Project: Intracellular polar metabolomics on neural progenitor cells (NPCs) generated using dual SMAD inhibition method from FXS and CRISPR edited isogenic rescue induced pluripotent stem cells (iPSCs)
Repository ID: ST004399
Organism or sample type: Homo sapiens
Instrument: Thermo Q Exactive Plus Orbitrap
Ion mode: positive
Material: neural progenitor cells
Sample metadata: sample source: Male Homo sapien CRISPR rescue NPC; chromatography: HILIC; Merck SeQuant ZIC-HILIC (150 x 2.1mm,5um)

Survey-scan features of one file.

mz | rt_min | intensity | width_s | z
178.071 | 8.06 | 5.7e5 | 11 | -
158.129 | 8.06 | 3.1e5 | 60 | -
140.002 | 8.06 | 1.2e5 | 13 | -
134.118 | 8.06 | 1.1e5 | 18 | -
186.196 | 8.06 | 8.3e4 | 11 | -
280.092 | 8.08 | 4.3e5 | 14 | -
170.129 | 8.08 | 3.8e5 | 31 | -
296.066 | 8.08 | 3.4e5 | 18 | -
142.134 | 8.08 | 2.8e5 | 54 | -
198.076 | 8.08 | 1.7e5 | 57 | -
159.092 | 8.08 | 1.1e5 | 24 | -
122.071 | 8.08 | 9.9e4 | 23 | -
191.040 | 8.10 | 4.9e5 | 13 | -
340.153 | 8.10 | 2.8e5 | 10 | -
142.097 | 8.10 | 2.5e5 | 64 | -
337.096 | 8.10 | 2.3e5 | 18 | -
405.209 | 8.10 | 2.3e5 | 13 | -
255.155 | 8.10 | 2.3e5 | 24 | -
119.118 | 8.10 | 1.5e5 | 65 | -
236.091 | 8.10 | 1.2e5 | 44 | -
73.085 | 8.10 | 1.1e5 | 45 | -
209.149 | 8.10 | 1.1e5 | 19 | -
211.107 | 8.13 | 6.9e5 | 14 | -
206.025 | 8.13 | 3.8e5 | 11 | -
198.080 | 8.13 | 3.3e5 | 11 | -
268.186 | 8.13 | 2.2e5 | 48 | -
249.144 | 8.13 | 1.9e5 | 57 | -
239.160 | 8.13 | 1.6e5 | 57 | -
131.070 | 8.13 | 1.2e5 | 14 | -
233.092 | 8.13 | 1.1e5 | 50 | -
154.134 | 8.15 | 6.7e5 | 65 | -
255.097 | 8.15 | 6.0e5 | 18 | -
153.066 | 8.15 | 5.3e5 | 16 | -
140.068 | 8.15 | 2.7e5 | 20 | -
129.139 | 8.15 | 2.4e5 | 50 | -
82.066 | 8.15 | 1.8e5 | 27 | -
170.058 | 8.15 | 1.5e5 | 16 | -
135.092 | 8.15 | 1.4e5 | 55 | -
188.139 | 8.15 | 1.2e5 | 30 | -
163.144 | 8.15 | 9.5e4 | 26 | -
182.165 | 8.15 | 9.5e4 | 33 | -
80.050 | 8.18 | 5.7e5 | 20 | -
225.053 | 8.18 | 3.4e5 | 20 | -
130.097 | 8.18 | 3.1e5 | 16 | -
147.062 | 8.18 | 2.3e5 | 14 | -
222.181 | 8.18 | 1.8e5 | 57 | -
316.116 | 8.18 | 1.8e5 | 13 | -
95.013 | 8.18 | 1.6e5 | 11 | -
461.183 | 8.18 | 1.4e5 | 13 | -
166.046 | 8.18 | 1.4e5 | 28 | -
103.087 | 8.20 | 6.3e5 | 18 | -
173.092 | 8.20 | 5.2e5 | 20 | -
112.039 | 8.20 | 3.3e5 | 14 | -
218.129 | 8.20 | 3.2e5 | 27 | -
207.076 | 8.20 | 2.7e5 | 16 | -
243.097 | 8.20 | 2.3e5 | 17 | -
358.164 | 8.20 | 2.3e5 | 11 | -
236.139 | 8.20 | 2.0e5 | 26 | -
193.155 | 8.20 | 1.8e5 | 60 | -
306.181 | 8.20 | 1.6e5 | 14 | -
445.164 | 8.20 | 1.6e5 | 11 | -
91.054 | 8.20 | 1.5e5 | 28 | -
259.128 | 8.20 | 1.5e5 | 21 | -
85.052 | 8.20 | 1.2e5 | 8 | -
129.055 | 8.20 | 1.0e5 | 11 | -
85.029 | 8.22 | 5.7e5 | 13 | -
126.022 | 8.22 | 3.8e5 | 14 | -
79.042 | 8.22 | 3.7e5 | 17 | -
83.050 | 8.22 | 3.1e5 | 11 | -
428.036 | 8.22 | 2.2e5 | 11 | -
112.023 | 8.22 | 2.0e5 | 10 | -
236.073 | 8.22 | 1.9e5 | 26 | -
206.129 | 8.22 | 1.5e5 | 43 | -
406.131 | 8.22 | 1.5e5 | 28 | -
112.112 | 8.22 | 1.3e5 | 58 | -
88.095 | 8.22 | 1.3e5 | 36 | -
228.134 | 8.22 | 1.1e5 | 57 | -
293.145 | 8.22 | 1.1e5 | 8 | -
84.020 | 8.22 | 1.0e5 | 6 | -
178.086 | 8.22 | 9.3e4 | 7 | -
161.092 | 8.22 | 8.1e4 | 13 | -
210.072 | 8.25 | 5.5e5 | 16 | -
542.068 | 8.25 | 4.4e5 | 13 | -
92.017 | 8.25 | 4.0e5 | 13 | -
191.187 | 8.25 | 4.0e5 | 30 | -
84.048 | 8.25 | 3.8e5 | 13 | -
686.097 | 8.25 | 3.7e5 | 11 | -
73.790 | 8.25 | 3.5e5 | 8 | -
278.065 | 8.25 | 3.2e5 | 16 | -
140.071 | 8.25 | 3.0e5 | 37 | -
331.092 | 8.25 | 2.9e5 | 16 | -
97.029 | 8.25 | 1.8e5 | 38 | -
226.050 | 8.25 | 1.8e5 | 21 | -
94.065 | 8.25 | 1.7e5 | 38 | -
315.126 | 8.25 | 1.3e5 | 13 | -
166.064 | 8.25 | 1.3e5 | 57 | -
208.097 | 8.25 | 1.1e5 | 10 | -
105.045 | 8.25 | 1.1e5 | 14 | -
230.140 | 8.25 | 1.1e5 | 24 | -
254.102 | 8.25 | 9.5e4 | 84 | -
111.044 | 8.27 | 3.4e5 | 47 | -
85.042 | 8.27 | 3.2e5 | 10 | -
130.041 | 8.27 | 3.1e5 | 8 | -
130.038 | 8.27 | 2.9e5 | 13 | -
156.065 | 8.27 | 2.4e5 | 21 | -
147.093 | 8.27 | 2.4e5 | 16 | -
222.076 | 8.27 | 1.2e5 | 17 | -
87.064 | 8.27 | 1.2e5 | 24 | -
106.100 | 8.27 | 1.2e5 | 54 | -
200.184 | 8.27 | 1.2e5 | 27 | -
360.362 | 8.27 | 1.0e5 | 11 | -
81.034 | 8.27 | 1.0e5 | 8 | -
147.088 | 8.29 | 3.2e5 | 11 | -
130.060 | 8.29 | 2.9e5 | 13 | -
317.112 | 8.29 | 1.5e5 | 16 | -
358.218 | 8.32 | 2.7e5 | 28 | -
360.149 | 8.32 | 2.1e5 | 13 | -
161.128 | 8.32 | 2.0e5 | 10 | -
222.112 | 8.32 | 1.5e5 | 11 | -
87.056 | 8.34 | 5.3e5 | 14 | -
238.118 | 8.34 | 2.4e5 | 24 | -
116.034 | 8.34 | 2.4e5 | 9 | -
155.043 | 8.34 | 2.2e5 | 10 | -
145.050 | 8.34 | 1.4e5 | 20 | -
160.181 | 8.34 | 1.4e5 | 44 | -
225.123 | 8.34 | 1.0e5 | 16 | -
381.079 | 8.36 | 6.7e5 | 11 | -
181.097 | 8.36 | 6.6e5 | 21 | -
182.129 | 8.36 | 6.4e5 | 18 | -
280.186 | 8.36 | 6.1e5 | 45 | -
225.087 | 8.36 | 5.3e5 | 18 | -
239.102 | 8.36 | 4.9e5 | 17 | -
193.097 | 8.36 | 4.9e5 | 28 | -
183.113 | 8.36 | 4.8e5 | 23 | -
180.113 | 8.36 | 3.8e5 | 21 | -
208.108 | 8.36 | 3.4e5 | 10 | -
163.086 | 8.36 | 3.1e5 | 11 | -
294.202 | 8.36 | 3.0e5 | 58 | -
166.134 | 8.36 | 2.8e5 | 7 | -
210.124 | 8.36 | 2.5e5 | 28 | -
197.128 | 8.36 | 2.4e5 | 14 | -
220.108 | 8.36 | 2.3e5 | 9 | -
223.165 | 8.36 | 2.2e5 | 38 | -
227.102 | 8.36 | 2.2e5 | 51 | -
167.118 | 8.36 | 2.0e5 | 57 | -
196.144 | 8.36 | 1.7e5 | 20 | -
251.102 | 8.36 | 1.3e5 | 24 | -
175.086 | 8.36 | 1.2e5 | 16 | -
73.077 | 8.36 | 1.2e5 | 16 | -
143.154 | 8.36 | 1.1e5 | 26 | -
215.139 | 8.36 | 1.1e5 | 13 | -
194.081 | 8.36 | 1.1e5 | 11 | -
232.040 | 8.36 | 1.0e5 | 6 | -
241.118 | 8.36 | 1.0e5 | 20 | -
279.093 | 8.36 | 8.9e4 | 18 | -
248.113 | 8.36 | 8.8e4 | 20 | -
218.081 | 8.36 | 7.9e4 | 13 | -
178.134 | 8.39 | 2.9e5 | 14 | -
121.076 | 8.39 | 1.3e5 | 27 | -
207.113 | 8.39 | 1.1e5 | 17 | -
344.066 | 8.41 | 2.3e5 | 14 | -
190.071 | 8.41 | 1.8e5 | 10 | -
246.181 | 8.41 | 1.3e5 | 18 | -
156.149 | 8.41 | 1.2e5 | 14 | -
202.107 | 8.41 | 1.1e5 | 21 | -
195.076 | 8.41 | 1.1e5 | 11 | -
233.092 | 8.43 | 9.9e4 | 9 | -
130.123 | 8.43 | 9.8e4 | 13 | -
105.099 | 8.43 | 9.1e4 | 10 | -
122.071 | 8.43 | 8.9e4 | 13 | -
204.134 | 8.43 | 8.3e4 | 10 | -
76.021 | 8.43 | 8.2e4 | 11 | -
150.055 | 8.43 | 7.4e4 | 13 | -
112.051 | 8.46 | 3.7e5 | 18 | -
330.061 | 8.46 | 2.5e5 | 10 | -
98.072 | 8.46 | 1.3e5 | 16 | -
253.085 | 8.46 | 1.3e5 | 10 | -
168.149 | 8.46 | 9.7e4 | 13 | -
182.092 | 8.46 | 9.5e4 | 10 | -
141.051 | 8.48 | 2.9e5 | 51 | -
76.022 | 8.48 | 2.2e5 | 7 | -
284.196 | 8.48 | 1.2e5 | 16 | -
205.097 | 8.48 | 1.1e5 | 23 | -
175.144 | 8.48 | 1.1e5 | 13 | -
346.037 | 8.48 | 1.1e5 | 11 | -
203.081 | 8.48 | 9.7e4 | 11 | -
194.093 | 8.48 | 9.7e4 | 11 | -
408.050 | 8.48 | 9.5e4 | 10 | -
428.275 | 8.48 | 9.1e4 | 17 | -
214.107 | 8.48 | 7.7e4 | 10 | -
233.059 | 8.51 | 6.6e5 | 14 | -
615.175 | 8.51 | 5.8e5 | 10 | 1
386.068 | 8.51 | 3.8e5 | 13 | -
637.144 | 8.51 | 3.0e5 | 10 | 1
290.080 | 8.51 | 2.3e5 | 11 | -
142.032 | 8.51 | 2.0e5 | 16 | -
77.022 | 8.51 | 1.9e5 | 11 | -
291.064 | 8.51 | 1.9e5 | 13 | -
332.078 | 8.51 | 1.3e5 | 11 | -
245.059 | 8.53 | 6.2e5 | 16 | -
